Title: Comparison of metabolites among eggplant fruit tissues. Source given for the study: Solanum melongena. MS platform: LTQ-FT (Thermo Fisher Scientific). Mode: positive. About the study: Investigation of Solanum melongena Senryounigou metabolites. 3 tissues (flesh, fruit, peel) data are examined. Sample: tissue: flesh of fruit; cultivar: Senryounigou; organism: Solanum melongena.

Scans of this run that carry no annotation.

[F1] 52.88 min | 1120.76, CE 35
541.86 3
570.89 7
648.06 7
665.37 27
666.42 26
667.44 10
669.26 4
738.40 3
860.56 9
865.53 4
892.86 4
893.56 13
1044.14 25
1044.77 22
1045.55 5
1083.47 4
1084.78 15
1087.52 4
1093.78 11
1094.93 4
1102.44 100
1103.44 8

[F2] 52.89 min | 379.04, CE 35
310.04 100
311.06 12
312.00 26

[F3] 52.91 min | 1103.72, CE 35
339.45 6
485.40 14
486.29 9
487.27 3
504.27 5
536.32 4
607.32 11
608.41 4
632.31 6
633.40 3
647.35 16
648.36 9
665.36 100
666.35 40
667.47 7
745.48 4
834.43 5
859.46 4
891.43 4
892.43 14
893.42 9
894.41 3
1043.46 32
1044.44 18
1045.41 9
1083.64 16
1084.65 15
1085.68 4

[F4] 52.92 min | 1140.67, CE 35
1010.65 5
1053.77 6
1054.58 3
1080.93 5
1081.66 100
1082.66 55
1083.59 23
1084.44 8
1111.55 3
1121.70 47
1122.65 22
1123.84 12
1124.85 4

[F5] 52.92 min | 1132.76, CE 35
665.23 4
1101.47 100

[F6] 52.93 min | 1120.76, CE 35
570.73 5
571.43 4
607.18 3
647.16 4
648.29 8
665.21 28
666.23 44
667.37 8
781.27 4
810.63 4
835.44 5
836.42 3
860.78 8
879.72 3
892.45 11
893.47 25
922.45 4
964.83 4
1010.52 6
1015.83 4
1044.50 41
1045.63 8
1077.75 7
1084.72 13
1085.77 5
1087.87 4
1093.78 10
1102.43 100

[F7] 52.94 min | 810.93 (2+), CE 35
378.13 4
538.18 5
657.92 4
666.20 23
667.08 9
671.13 6
680.01 78
681.21 20
722.44 19
723.48 5
727.70 6
736.34 100
737.16 84
737.95 9
788.24 22
789.19 4
792.76 7
793.92 6
795.21 4
995.68 5
1065.72 9
1164.62 25
1165.72 23
1166.72 12
1221.73 9
1222.55 12
1358.78 6
1360.93 5

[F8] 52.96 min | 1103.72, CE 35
339.36 8
485.39 11
486.39 13
487.34 3
504.27 4
514.25 3
536.38 4
598.46 3
607.34 11
608.37 5
632.25 4
647.39 20
648.44 9
665.35 100
666.41 37
667.53 8
745.35 6
834.41 5
859.54 6
891.41 4
892.47 17
893.42 7
1043.49 31
1044.49 22
1045.45 6
1083.66 20
1084.68 11
1085.73 6

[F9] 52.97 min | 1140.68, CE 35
1010.27 3
1053.67 4
1081.58 100
1082.66 54
1083.82 16
1084.76 5
1112.93 4
1121.70 45
1122.67 25
1123.56 11

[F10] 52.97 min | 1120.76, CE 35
570.51 15
647.40 3
648.50 4
665.37 28
666.39 26
782.45 6
861.67 3
875.52 5
891.62 5
893.29 23
914.64 6
948.00 5
987.54 11
1044.19 29
1044.99 12
1084.41 10
1085.57 6
1093.27 4
1093.91 10
1094.90 15
1101.59 16
1102.45 100
1103.29 5

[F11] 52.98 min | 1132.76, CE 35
665.38 6
811.30 4
892.66 7
1043.34 8
1101.44 100
1102.54 5

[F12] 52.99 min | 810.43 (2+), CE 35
455.91 5
665.89 16
666.70 13
680.00 75
681.06 11
714.60 4
722.52 17
723.39 5
727.84 10
736.35 68
737.18 100
780.32 4
788.00 32
788.98 5
793.12 8
793.77 9
994.64 5
995.83 3
1048.67 3
1065.49 7
1066.54 8
1164.59 25
1165.54 21
1166.76 8
1221.78 12
1222.67 8
1224.07 3
1359.86 4

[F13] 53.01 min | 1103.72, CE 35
339.32 7
485.38 16
486.33 9
487.17 3
504.38 4
607.42 11
633.49 4
647.35 21
648.37 4
665.39 100
666.38 37
667.41 8
745.21 5
834.41 4
874.41 4
891.58 6
892.47 10
893.40 7
988.89 4
1043.44 37
1044.54 18
1045.48 4
1083.54 19
1084.62 12
1085.56 4

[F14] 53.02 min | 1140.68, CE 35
1010.59 6
1011.54 3
1053.76 3
1081.65 100
1082.65 38
1083.72 23
1084.60 3
1121.65 33
1122.68 23
1123.76 8
1124.77 3

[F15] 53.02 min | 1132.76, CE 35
665.47 5
1043.53 4
1101.44 100
1102.59 3

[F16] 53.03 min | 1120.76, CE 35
486.58 5
570.70 13
617.49 11
638.49 5
647.53 6
660.53 5
665.42 44
666.32 83
667.35 5
785.73 7
835.51 14
860.02 7
860.68 6
892.63 27
893.32 18
1010.69 8
1043.46 8
1044.49 35
1045.65 11
1077.76 9
1078.91 10
1083.68 9
1084.68 28
1085.91 8
1093.65 22
1101.97 48
1102.73 100
1103.72 13

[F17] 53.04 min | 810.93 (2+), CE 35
308.40 9
456.38 4
533.46 5
666.01 22
666.84 7
671.45 6
680.11 100
680.99 12
722.66 21
723.87 8
728.25 12
736.44 76
737.09 75
738.06 5
780.69 5
788.31 18
789.38 8
793.43 13
794.34 5
994.51 6
1048.47 3
1065.56 20
1164.59 34
1165.58 24
1166.62 12
1221.71 7
1222.60 12
1358.78 5

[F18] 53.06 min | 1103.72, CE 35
339.28 4
485.32 12
486.27 13
504.33 6
536.30 3
607.31 12
608.40 5
632.06 3
632.68 4
637.27 3
647.35 25
648.39 12
665.35 100
666.39 42
667.37 5
745.35 5
746.22 3
834.51 4
859.37 5
891.57 5
892.46 11
893.42 7
988.51 4
1043.45 40
1044.54 18
1045.51 8
1083.64 24
1084.70 16

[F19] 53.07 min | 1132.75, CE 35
1043.53 4
1101.44 100
1102.37 6

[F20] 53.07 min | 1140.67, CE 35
1010.71 7
1053.67 3
1081.64 100
1082.68 49
1083.65 22
1121.58 42
1122.69 22
1123.78 11
1124.76 5

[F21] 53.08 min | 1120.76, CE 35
536.56 4
571.03 11
647.53 5
648.31 5
654.38 7
665.39 43
666.40 64
670.29 7
810.83 7
860.62 4
879.45 10
892.43 7
893.33 13
913.63 4
989.75 7
1010.52 19
1043.76 8
1044.53 75
1045.62 9
1084.13 8
1084.87 30
1087.70 4
1093.36 7
1094.03 13
1094.81 8
1101.47 19
1102.51 100
1103.61 9

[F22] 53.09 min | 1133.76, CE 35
1101.48 100
1102.53 43
1103.50 3

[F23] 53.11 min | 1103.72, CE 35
339.35 7
391.32 5
485.35 12
486.36 13
504.41 4
536.27 5
598.39 3
607.33 12
608.50 4
632.27 6
647.37 22
648.39 9
665.38 100
666.39 40
667.36 8
745.51 4
746.63 3
834.45 7
859.51 4
891.47 6
892.42 14
893.47 7
970.54 3
1043.49 40
1044.51 30
1045.63 5
1083.69 23
1084.68 13

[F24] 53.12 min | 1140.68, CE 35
1010.55 6
1011.67 4
1054.70 3
1081.58 100
1082.66 42
1083.67 25
1084.64 9
1111.68 3
1121.71 31
1122.69 18
1123.65 7

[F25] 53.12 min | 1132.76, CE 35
1043.44 3
1101.48 100
1102.61 6

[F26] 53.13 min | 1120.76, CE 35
376.25 3
456.20 3
599.65 3
620.18 5
665.25 27
666.31 54
667.38 7
803.39 9
852.95 3
860.87 3
875.50 5
893.48 29
894.64 5
947.13 4
973.18 3
980.90 6
1044.36 37
1077.99 6
1084.64 31
1088.90 9
1093.54 3
1094.40 9
1101.27 8
1102.39 100
1103.54 15

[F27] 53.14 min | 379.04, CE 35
309.96 100
310.98 13
312.07 29

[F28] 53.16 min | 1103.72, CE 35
339.22 7
391.30 5
485.26 16
486.29 13
487.39 8
504.29 5
514.25 4
536.25 5
607.34 12
608.38 4
632.40 4
647.36 27
648.45 12
665.39 100
666.36 44
667.44 10
745.42 4
746.43 3
834.40 5
835.51 4
859.66 7
891.44 5
892.46 17
1043.45 34
1044.37 18
1045.40 8
1083.61 25
1084.66 20

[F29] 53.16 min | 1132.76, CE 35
892.53 3
1043.80 5
1083.63 4
1101.51 100
1102.45 5

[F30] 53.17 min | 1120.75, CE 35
537.20 3
648.57 6
665.43 28
666.44 51
763.48 4
784.21 4
860.59 7
880.52 5
892.42 7
893.59 15
897.23 3
1008.17 8
1010.80 4
1043.24 4
1044.46 25
1045.60 5
1084.64 4
1085.69 3
1089.62 4
1093.65 9
1094.53 3
1101.33 11
1102.55 100

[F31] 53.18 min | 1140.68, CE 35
914.85 3
1010.54 5
1053.58 4
1081.58 100
1082.69 48
1083.66 24
1084.65 5
1121.67 40
1122.68 16
1123.71 10
1124.79 4

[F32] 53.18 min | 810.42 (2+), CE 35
533.48 4
665.87 17
666.77 11
680.16 54
680.87 16
681.76 4
694.63 3
722.63 11
728.01 6
736.59 100
737.46 26
788.19 13
793.71 7
994.41 9
995.49 5
1065.51 7
1164.47 14
1165.60 12
1166.74 5
1181.69 3
1221.57 9
1222.82 4

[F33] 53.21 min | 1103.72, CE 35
339.38 5
357.32 3
372.30 5
485.38 14
486.33 9
487.34 4
504.36 6
514.39 3
607.36 11
608.47 5
632.43 7
647.36 24
648.27 7
665.31 100
666.29 43
667.42 10
745.33 4
834.43 4
835.45 5
891.41 5
892.43 11
893.32 6
1043.52 32
1044.55 18
1045.60 6
1083.67 25
1084.62 13
1085.48 5

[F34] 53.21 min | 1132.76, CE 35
665.30 4
1043.56 4
1101.45 100
1102.57 4

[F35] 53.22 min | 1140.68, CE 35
1010.90 3
1053.75 4
1081.57 100
1082.71 50
1083.71 17
1084.79 7
1121.61 29
1122.77 19
1123.71 9

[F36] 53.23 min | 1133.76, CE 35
1043.60 3
1101.41 100
1102.56 57
1103.40 4

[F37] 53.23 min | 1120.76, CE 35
376.17 6
485.30 7
570.59 9
607.38 8
608.35 4
647.58 6
659.28 5
665.48 50
666.47 81
667.47 6
835.49 7
860.32 10
879.71 7
880.42 7
893.69 9
922.80 4
989.81 6
1007.40 12
1010.49 7
1044.39 63
1045.47 21
1052.72 5
1084.72 50
1087.83 5
1093.77 18
1094.82 14
1101.90 100
1102.65 89

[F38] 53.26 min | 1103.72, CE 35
339.23 7
485.39 10
486.31 9
504.23 4
536.43 6
537.39 3
598.27 3
607.42 10
632.43 9
647.29 15
648.39 6
665.30 100
666.37 37
667.52 7
746.40 3
834.39 6
835.36 4
859.31 3
891.49 3
892.47 12
893.40 5
1043.41 30
1044.52 20
1045.58 6
1083.72 23
1084.70 10
1085.73 6

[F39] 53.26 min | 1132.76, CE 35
1043.48 4
1101.44 100
1102.50 4

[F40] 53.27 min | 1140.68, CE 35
1010.33 3
1053.73 3
1081.62 100
1082.66 49
1083.63 15
1084.64 6
1121.68 30
1122.60 23
1123.72 11

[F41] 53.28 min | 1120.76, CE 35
376.14 5
485.50 5
539.38 4
570.44 9
647.40 6
665.28 31
666.36 42
667.35 7
868.46 5
874.59 6
875.36 6
879.74 5
880.78 4
892.46 10
893.44 7
894.56 6
1015.85 4
1044.36 65
1045.58 9
1057.63 9
1062.77 5
1078.76 7
1084.72 14
1085.66 5
1093.53 21
1101.75 16
1102.52 100
1103.48 7

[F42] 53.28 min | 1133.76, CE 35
1101.48 100
1102.48 53

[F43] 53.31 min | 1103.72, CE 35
339.11 7
372.17 3
485.36 14
486.27 11
487.39 4
504.27 5
536.38 6
607.32 9
608.26 4
632.23 6
647.37 28
648.47 5
665.36 100
666.34 42
667.37 8
745.41 9
746.26 4
834.47 6
859.46 3
891.40 5
892.34 10
893.45 5
1043.48 40
1044.48 26
1045.56 11
1083.69 29
1084.69 14
1085.72 5

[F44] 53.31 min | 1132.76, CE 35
1101.45 100
1102.50 7

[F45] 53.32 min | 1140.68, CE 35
1081.60 100
1082.68 47
1083.62 24
1084.70 7
1121.64 36
1122.72 20
1123.73 7

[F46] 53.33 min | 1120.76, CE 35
633.22 4
648.17 3
665.21 19
666.43 36
667.63 8
850.64 5
860.51 4
879.47 4
892.33 15
893.19 7
894.77 4
964.78 3
1010.72 3
1044.25 27
1045.34 12
1084.67 27
1087.68 5
1088.54 6
1089.55 3
1093.96 5
1094.95 5
1101.48 14
1102.46 100
1103.38 9

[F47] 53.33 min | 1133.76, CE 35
1101.44 100
1102.48 41

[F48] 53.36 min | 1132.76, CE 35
1043.53 5
1101.54 100
1102.65 5

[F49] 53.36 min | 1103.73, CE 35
339.26 8
391.26 6
485.25 15
486.34 9
487.31 5
504.42 5
536.29 5
598.45 5
607.31 11
608.49 7
632.37 6
647.33 25
648.35 12
665.32 100
666.37 39
667.37 10
745.41 4
834.57 5
859.42 7
891.67 5
892.46 10
893.38 8
1043.40 47
1044.46 25
1045.55 9
1083.73 21
1084.71 12
1085.58 6

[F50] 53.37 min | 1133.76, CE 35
1101.47 100
1102.51 45

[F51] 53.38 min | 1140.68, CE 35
1010.62 4
1053.64 3
1054.75 3
1081.63 100
1082.67 50
1083.63 14
1084.82 6
1121.63 31
1122.68 26
1123.69 6
